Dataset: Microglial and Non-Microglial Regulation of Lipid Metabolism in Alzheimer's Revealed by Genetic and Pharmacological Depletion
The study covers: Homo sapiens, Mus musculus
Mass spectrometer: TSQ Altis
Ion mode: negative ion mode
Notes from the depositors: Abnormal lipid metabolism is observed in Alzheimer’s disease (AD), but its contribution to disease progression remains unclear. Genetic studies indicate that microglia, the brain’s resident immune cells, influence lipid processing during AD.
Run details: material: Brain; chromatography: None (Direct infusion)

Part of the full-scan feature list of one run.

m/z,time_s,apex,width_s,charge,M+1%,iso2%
719.2,12,3.6e4,6,-,-,-
960.7,12,3.6e4,8,-,-,-
623.1,12,2.8e4,3,-,-,-
622.4,12,2.5e4,3,-,-,-
650.4,12,2.4e4,6,-,-,-
911.7,12,2.1e4,3,-,-,-
977.6,13,2.9e4,10,-,-,-
624.9,13,2.0e4,6,1,25,-
706.5,13,1.7e4,4,-,-,-
660.6,13,1.6e4,6,-,-,-
645.1,13,1.5e4,6,-,-,-
983.4,14,3.6e4,8,-,-,-
956.5,14,2.9e4,6,-,-,-
627.2,14,2.2e4,4,-,-,-
640.3,14,2.1e4,4,1,52,-
636.1,14,1.8e4,5,-,-,-
973.2,14,3.1e4,7,-,-,-
653.5,14,6.2e3,6,-,-,-
737.6,15,4.1e4,7,-,-,-
933.2,15,3.1e4,6,-,-,-
985.4,15,3.0e4,7,-,-,-
699.5,15,2.0e4,6,-,-,-
639.2,15,9.2e3,6,-,-,-
868.5,16,1.6e5,3,-,-,-
997.4,16,3.5e4,5,-,-,-
801.9,16,2.4e4,9,-,-,-
697.5,16,9.7e3,4,-,-,-
692.6,16,4.4e3,14,-,-,-
735.4,17,6.3e4,5,-,-,-
980.9,17,2.7e4,7,-,-,-
628.8,17,1.8e4,19,-,-,-
629.2,17,1.7e4,5,-,-,-
645.5,17,1.4e4,7,-,-,-
970.3,18,3.4e4,9,-,-,-
827.0,18,2.8e4,10,-,-,-
672.3,18,2.4e4,5,-,-,-
649.2,18,2.1e4,10,-,-,-
616.3,18,2.0e4,4,1,64,-
707.2,18,1.5e4,9,-,-,-
857.7,18,4.4e4,7,-,-,-
963.7,18,3.5e4,5,-,-,-
759.5,18,3.5e4,4,-,-,-
629.9,18,2.0e4,7,-,-,-
703.7,18,1.6e4,10,-,-,-
623.6,18,8.1e3,6,-,-,-
972.1,19,3.4e4,11,-,-,-
994.3,19,2.9e4,9,-,-,-
991.9,19,2.2e4,5,-,-,-
619.2,19,2.1e4,6,-,-,-
956.9,19,1.7e4,6,-,-,-
881.0,20,6.0e4,6,-,-,-
725.7,20,2.4e4,6,-,-,-
647.6,20,1.7e4,5,-,-,-
639.8,20,1.3e4,4,-,-,-
627.2,20,1.3e4,6,-,-,-
613.9,20,1.1e4,6,-,-,-
644.3,20,9.7e3,6,-,-,-
894.4,21,8.3e4,26,-,-,-
922.6,21,7.9e4,5,-,-,-
948.2,21,3.7e4,4,-,-,-
631.1,21,2.7e4,8,-,-,-
657.2,21,2.5e4,10,-,-,-
782.0,21,2.4e4,6,-,-,-
993.4,21,2.3e4,15,-,-,-
698.7,21,1.7e4,9,-,-,-
623.0,21,1.5e4,9,-,-,-
651.3,21,1.5e4,6,-,-,-
697.8,22,1.4e4,6,-,-,-
612.1,22,1.1e4,9,-,-,-
919.7,22,5.5e4,11,-,-,-
931.7,22,3.5e4,22,-,-,-
622.4,22,3.1e4,6,-,-,-
945.2,22,2.9e4,4,-,-,-
755.8,22,2.5e4,9,-,-,-
671.2,22,2.2e4,3,1,59,-
633.0,22,1.9e4,6,-,-,-
669.7,22,1.8e4,3,-,-,-
606.8,22,1.1e4,11,-,-,-
909.6,23,4.6e4,6,-,-,-
667.7,23,3.7e4,5,1,43,-
618.1,23,2.4e4,5,-,-,-
642.5,24,2.8e4,6,-,-,-
670.5,24,2.6e4,9,-,-,-
606.5,24,2.2e4,6,-,-,-
641.5,24,1.8e4,6,-,-,-
626.5,24,1.6e4,8,-,-,-
603.4,24,1.3e4,5,-,-,-
612.5,24,8.1e3,7,-,-,-
682.4,25,8.2e4,5,1,35,-
963.4,25,6.7e4,12,-,-,-
660.4,25,3.5e4,6,-,-,-
941.5,25,3.2e4,18,-,-,-
957.4,25,2.9e4,14,-,-,-
983.4,25,2.3e4,10,-,-,-
604.5,25,2.0e4,12,-,-,-
625.4,25,1.7e4,10,-,-,-
692.2,25,1.6e4,17,-,-,-
689.1,25,1.4e4,6,-,-,-
869.4,26,4.7e4,7,-,-,-
961.6,26,3.0e4,8,-,-,-
695.8,26,2.2e4,5,-,-,-
694.8,26,2.1e4,14,-,-,-
801.1,26,2.0e4,9,-,-,-
637.1,26,1.9e4,6,-,-,-
707.5,26,1.9e4,7,-,-,-
705.2,26,1.7e4,10,-,-,-
732.4,26,5.0e4,5,1,52,-
731.5,26,4.6e4,16,-,-,-
701.9,26,4.0e4,10,-,-,-
913.3,26,3.0e4,4,-,-,-
656.0,26,2.6e4,3,-,-,-
947.1,26,1.6e4,5,-,-,-
649.5,26,6.6e3,4,-,-,-
941.2,27,3.1e4,10,-,-,-
827.1,27,2.9e4,4,-,-,-
661.3,27,2.5e4,10,-,-,-
952.2,27,2.3e4,6,-,-,-
664.9,27,2.3e4,9,-,-,-
668.2,27,2.0e4,10,-,-,-
712.2,27,1.8e4,9,-,-,-
740.4,28,8.5e4,3,-,-,-
658.4,28,5.8e4,20,-,-,-
952.6,28,5.7e4,10,-,-,-
719.5,28,3.9e4,6,-,-,-
908.3,28,3.5e4,5,-,-,-
982.8,28,3.0e4,3,-,-,-
954.3,28,2.5e4,6,-,-,-
666.4,28,2.5e4,10,-,-,-
997.1,28,2.3e4,14,-,-,-
739.6,29,8.1e4,6,-,-,-
731.1,29,3.3e4,10,-,-,-
677.4,29,2.7e4,10,-,-,-
612.0,29,2.4e4,8,-,-,-
671.3,29,2.2e4,4,-,-,-
626.1,29,1.6e4,6,-,-,-
647.8,29,1.0e4,6,-,-,-
724.3,30,6.2e4,21,-,-,-
713.3,30,3.2e4,17,-,-,-
756.9,30,2.7e4,6,-,-,-
645.2,30,2.3e4,7,-,-,-
647.3,30,1.8e4,9,-,-,-
648.8,30,1.8e4,16,-,-,-
602.5,30,5.8e4,11,-,-,-
815.7,30,4.5e4,6,-,-,-
691.8,30,3.4e4,6,-,-,-
699.4,30,2.8e4,6,-,-,-
609.4,30,2.5e4,7,-,-,-
636.7,30,2.4e4,12,-,-,-
629.4,30,2.0e4,7,-,-,-
643.1,30,1.8e4,6,-,-,-
999.5,30,1.7e4,3,-,-,-
609.9,31,3.2e4,10,-,-,-
606.6,31,2.8e4,4,-,-,-
690.6,31,2.7e4,6,-,-,-
630.1,31,2.1e4,6,-,-,-
875.5,32,4.6e4,12,-,-,-
702.5,32,3.7e4,17,-,-,-
803.3,32,3.2e4,6,-,-,-
607.8,32,3.0e4,10,-,-,-
616.7,32,2.5e4,5,-,-,-
639.4,32,2.0e4,9,-,-,-
932.8,33,3.8e4,9,-,-,-
911.5,33,3.7e4,6,-,-,-
996.4,33,3.6e4,3,1,75,-
935.7,33,3.4e4,6,-,-,-
603.5,33,3.1e4,10,-,-,-
646.1,33,3.0e4,10,1,64,-
704.9,33,2.9e4,6,-,-,-
636.1,33,2.6e4,10,-,-,-
738.1,34,4.5e4,7,-,-,-
757.6,34,4.3e4,10,-,-,-
760.1,34,4.3e4,7,-,-,-
643.5,34,3.8e4,6,-,-,-
734.3,34,3.7e4,15,1,72,-
706.8,34,2.8e4,18,-,-,-
667.0,34,2.8e4,14,-,-,-
625.9,34,2.7e4,8,-,-,-
801.3,34,2.5e4,6,-,-,-
974.9,34,2.1e4,5,-,-,-
946.6,34,6.9e4,6,-,-,-
904.7,34,5.4e4,9,-,-,-
692.2,34,4.6e4,3,-,-,-
759.2,34,2.9e4,4,-,-,-
713.9,34,2.8e4,5,-,-,-
932.1,35,4.2e4,10,-,-,-
725.0,35,3.5e4,8,-,-,-
967.1,35,3.4e4,13,-,-,-
617.8,35,3.0e4,5,-,-,-
993.1,35,2.9e4,8,1,96,-
986.0,35,2.7e4,6,-,-,-
616.9,35,2.5e4,8,-,-,-
641.9,35,2.5e4,14,-,-,-
943.2,35,2.5e4,13,-,-,-
640.6,35,2.2e4,9,-,-,-
802.0,35,2.1e4,4,-,-,-
655.9,35,2.0e4,10,-,-,-
671.8,35,1.9e4,6,-,-,-
781.9,36,6.1e4,11,-,-,-
741.4,36,3.9e4,6,-,-,-
632.6,36,3.0e4,6,-,-,-
605.3,36,3.0e4,6,-,-,-
689.9,36,2.8e4,9,-,-,-
696.0,36,2.5e4,6,-,-,-
663.4,36,2.1e4,10,-,-,-
628.9,37,4.8e4,6,1,65,-
783.9,37,3.6e4,11,-,-,-
612.4,37,3.1e4,10,-,-,-
615.5,37,3.0e4,12,-,-,-
611.1,37,2.9e4,11,-,-,-
982.0,37,2.7e4,9,-,-,-
653.4,37,2.4e4,5,-,-,-
969.9,37,1.9e4,5,-,-,-
745.7,38,2.8e4,4,-,-,-
632.3,38,2.6e4,14,-,-,-
703.4,38,2.5e4,4,-,-,-
637.9,38,2.4e4,6,-,-,-
996.0,38,2.2e4,8,-,-,-
659.8,38,4.6e4,6,-,-,-
973.1,38,3.6e4,5,-,-,-
680.9,38,3.1e4,8,-,-,-
956.1,38,3.0e4,5,-,-,-
637.1,38,2.8e4,4,-,-,-
603.8,38,2.4e4,7,-,-,-
871.4,39,5.6e4,6,-,-,-
672.4,39,4.2e4,10,-,-,-
914.5,39,3.8e4,18,-,-,-
651.5,39,3.2e4,9,-,-,-
831.0,39,2.6e4,4,-,-,-
989.1,39,2.4e4,10,-,-,-
611.6,39,2.3e4,4,-,-,-
619.4,40,5.6e4,14,-,-,-
621.3,40,5.1e4,6,-,-,-
622.0,40,5.0e4,8,-,-,-
606.0,40,4.5e4,9,-,-,-
626.9,40,3.8e4,7,-,-,-
641.6,40,3.5e4,7,-,-,-
951.4,40,3.3e4,14,-,-,-
901.5,41,8.0e4,4,-,-,-
784.9,41,6.2e4,5,-,-,-
867.9,41,4.4e4,7,-,-,-
914.2,41,4.1e4,4,-,-,-
964.9,41,3.9e4,10,-,-,-
714.8,41,3.0e4,9,-,-,-
625.1,41,2.7e4,7,-,-,-
948.7,41,2.7e4,6,-,-,-
954.5,42,6.9e4,3,-,-,-
671.4,42,5.0e4,5,-,-,-
701.7,42,4.8e4,8,-,-,-
967.7,42,4.3e4,6,-,-,-
614.6,42,4.2e4,18,-,-,-
999.2,42,4.2e4,6,-,-,-
650.5,42,4.2e4,10,-,-,-
934.5,42,4.2e4,8,-,-,-
704.4,42,3.7e4,10,-,-,-
604.8,42,3.1e4,3,-,-,-
608.0,42,4.3e4,2,-,-,-
826.9,42,4.0e4,13,-,-,-
699.9,42,4.0e4,7,-,-,-
977.9,42,2.8e4,7,-,-,-
759.6,42,2.8e4,8,-,-,-
601.4,43,8.1e4,7,-,-,-
870.1,43,5.4e4,8,-,-,-
987.0,43,5.2e4,19,-,-,-
681.4,43,5.0e4,19,-,-,-
612.7,43,4.7e4,3,-,-,-
668.7,43,3.3e4,10,-,-,-
638.3,43,3.1e4,13,-,-,-
649.8,43,2.9e4,6,-,-,-
622.4,44,7.3e4,7,-,-,-
919.8,44,4.0e4,2,-,-,-
871.9,44,3.7e4,12,-,-,-
983.6,44,3.1e4,6,-,-,-
974.5,44,2.9e4,13,-,-,-
800.9,44,2.8e4,10,-,-,-
931.5,44,2.8e4,13,-,-,-
995.2,44,1.9e4,8,-,-,-
879.9,45,6.6e4,13,-,-,-
981.0,45,3.1e4,8,-,-,-
698.0,45,2.6e4,3,-,-,-
955.3,45,2.4e4,2,-,-,-
727.1,46,6.9e4,6,-,-,-
717.4,46,5.5e4,3,-,-,-
761.4,46,5.2e4,8,-,-,-
663.8,46,3.6e4,6,-,-,-
616.4,46,3.5e4,18,-,-,-
645.6,46,3.0e4,14,-,-,-
995.6,46,2.0e4,6,-,-,-
680.4,47,9.9e4,11,-,-,-
602.1,47,6.4e4,7,-,-,-
736.5,47,6.0e4,8,-,-,-
671.2,47,4.7e4,5,-,-,-
910.1,47,4.7e4,11,-,-,-
666.8,47,4.0e4,5,-,-,-
705.7,47,3.7e4,16,-,-,-
627.3,47,3.0e4,9,-,-,-
945.4,47,2.9e4,18,-,-,-
664.4,47,7.7e4,6,-,-,-
742.1,47,7.6e4,7,-,-,-
811.7,47,7.0e4,6,-,-,-
755.5,47,4.8e4,4,-,-,-
963.0,47,4.6e4,13,-,-,-
697.5,47,3.7e4,15,-,-,-
607.7,47,3.5e4,6,-,-,-
633.3,47,3.2e4,12,-,-,-
668.3,48,7.1e4,8,-,-,-
717.9,48,4.9e4,9,-,-,-
670.2,48,4.8e4,13,-,-,-
984.5,48,4.6e4,6,1,72,-
828.0,48,4.4e4,10,-,-,-
893.5,49,7.9e4,4,-,-,-
738.0,49,4.7e4,5,-,-,-
661.4,49,4.4e4,10,-,-,-
916.1,49,4.0e4,15,-,-,-
956.4,49,4.0e4,10,1,78,-
941.4,49,3.7e4,14,-,-,-
629.3,49,2.8e4,6,-,-,-
652.0,49,2.8e4,20,-,-,-
695.7,50,4.5e4,5,-,-,-
696.7,50,4.2e4,6,-,-,-
977.1,50,3.8e4,10,-,-,-
932.2,50,3.3e4,5,-,-,-
960.1,50,2.6e4,5,-,-,-
736.3,51,6.9e4,7,-,-,-
650.2,51,5.0e4,7,-,-,-
713.5,51,4.6e4,8,-,-,-
734.3,51,3.4e4,7,-,-,-
996.7,51,2.7e4,6,-,-,-
633.8,51,2.5e4,14,-,-,-
706.5,51,7.0e4,2,-,-,-
670.7,51,6.6e4,11,1,53,-
701.9,51,6.5e4,6,-,-,-
712.5,51,4.4e4,6,-,-,-
942.2,51,3.8e4,2,-,-,-
801.8,51,3.5e4,3,-,-,-
994.0,51,3.1e4,5,-,-,-
612.0,51,2.8e4,11,-,-,-
682.4,52,1.0e5,9,-,-,-
927.5,52,5.3e4,10,-,-,-
704.8,52,4.8e4,6,-,-,-
608.4,52,3.0e4,7,-,-,-
950.3,53,7.1e4,6,-,-,-
628.0,53,6.0e4,2,-,-,-
631.9,53,5.4e4,9,-,-,-
899.8,53,5.0e4,6,-,-,-
609.7,53,4.8e4,7,-,-,-
654.6,53,4.0e4,6,-,-,-
997.7,53,3.2e4,6,-,-,-
805.7,54,6.7e4,6,-,-,-
692.5,54,5.3e4,8,-,-,-
734.7,54,5.2e4,6,-,-,-
638.8,54,5.1e4,6,-,-,-
674.9,54,4.9e4,5,-,-,-
641.3,54,4.8e4,9,-,-,-
664.9,54,4.8e4,14,-,-,-
643.2,54,4.7e4,8,-,-,-
956.8,54,3.7e4,8,-,-,-
782.3,55,1.5e5,5,-,-,-
785.0,55,8.0e4,2,-,-,-
635.0,55,4.8e4,7,-,-,-
653.0,55,4.6e4,6,-,-,-
615.7,55,4.4e4,6,-,-,-
954.1,55,3.4e4,12,-,-,-
754.8,55,1.5e5,5,-,-,-
826.4,55,1.1e5,5,-,-,-
674.5,55,7.0e4,10,-,-,-
619.9,55,5.2e4,3,-,-,-
639.5,56,5.9e4,6,-,-,-
698.1,56,5.4e4,9,-,-,-
627.6,56,4.8e4,4,-,-,-
869.2,56,4.6e4,5,-,-,-
922.3,56,4.6e4,6,-,-,-
732.7,57,8.1e4,8,-,-,-
